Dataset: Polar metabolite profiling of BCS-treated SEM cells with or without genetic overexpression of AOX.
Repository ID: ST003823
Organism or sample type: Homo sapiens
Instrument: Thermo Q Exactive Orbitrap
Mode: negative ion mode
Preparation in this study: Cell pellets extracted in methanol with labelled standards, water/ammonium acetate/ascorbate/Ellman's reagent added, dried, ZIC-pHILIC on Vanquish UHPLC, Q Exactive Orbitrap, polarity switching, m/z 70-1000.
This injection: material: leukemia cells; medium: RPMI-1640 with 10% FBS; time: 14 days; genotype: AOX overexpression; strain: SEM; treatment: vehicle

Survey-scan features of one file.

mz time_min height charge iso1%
166.957 17.92 1.1e7 - -
206.950 17.92 2.3e6 - -
930.693 17.94 5.2e6 - -
771.748 17.94 3.2e6 1 14
204.971 17.94 2.6e6 - -
140.978 17.94 2.4e6 - -
376.907 17.94 2.3e6 1 9
652.791 17.94 2.2e6 - -
416.899 17.94 1.9e6 - -
758.758 17.94 1.5e6 - -
612.799 17.96 1.4e7 1 8
228.932 17.97 7.7e7 - -
162.960 17.97 6.6e7 - -
400.868 17.97 5.4e7 - -
294.903 17.97 4.9e7 - -
334.896 17.97 4.9e7 - -
188.939 17.97 4.0e7 - -
122.967 17.97 3.5e7 - -
440.860 17.97 2.4e7 - -
347.886 17.97 1.9e7 - -
367.882 17.97 1.7e7 1 6
506.832 17.97 1.6e7 - -
268.924 17.97 1.4e7 1 3
100.985 17.97 1.1e7 - -
546.824 17.97 9.2e6 1 7
718.764 17.97 7.1e6 1 12
665.780 17.97 4.1e6 - -
632.795 17.97 3.9e6 - -
685.779 17.97 3.7e6 - -
270.942 17.97 2.8e6 - -
310.935 17.97 2.4e6 1 6
312.914 17.97 2.2e6 - -
844.728 17.97 2.1e6 - -
348.387 17.97 1.8e6 - -
184.968 17.97 1.7e6 - -
314.900 17.97 1.7e6 - -
368.384 17.97 1.6e6 2 63
824.729 17.99 1.2e7 - -
738.759 17.99 3.5e6 - -
791.744 17.99 3.0e6 - -
229.935 17.99 2.0e6 - -
295.907 17.99 1.9e6 - -
145.983 17.99 1.9e6 - -
335.899 17.99 1.9e6 - -
877.713 17.99 1.8e6 - -
897.708 17.99 1.5e6 - -
559.815 18.02 3.8e6 1 9
401.871 18.02 2.6e6 - -
579.811 18.02 1.5e6 - -
202.953 18.04 1.5e6 - -
350.870 18.35 1.7e6 - -
310.877 18.36 2.6e6 1 4
416.842 18.36 1.6e6 1 4
244.906 18.39 3.8e6 - -
204.913 18.41 5.3e6 1 2
178.934 18.41 1.7e6 - -
138.941 18.46 2.8e6 - -
260.879 18.46 1.8e6 1 3
182.931 18.46 1.4e6 - -
72.970 18.49 1.5e6 - -
220.887 18.51 4.0e6 1 2
116.959 18.56 5.7e6 - -
72.970 18.56 1.8e6 - -
160.949 18.62 1.7e6 - -
236.861 18.64 2.9e6 1 3
94.981 19.29 1.6e6 - -
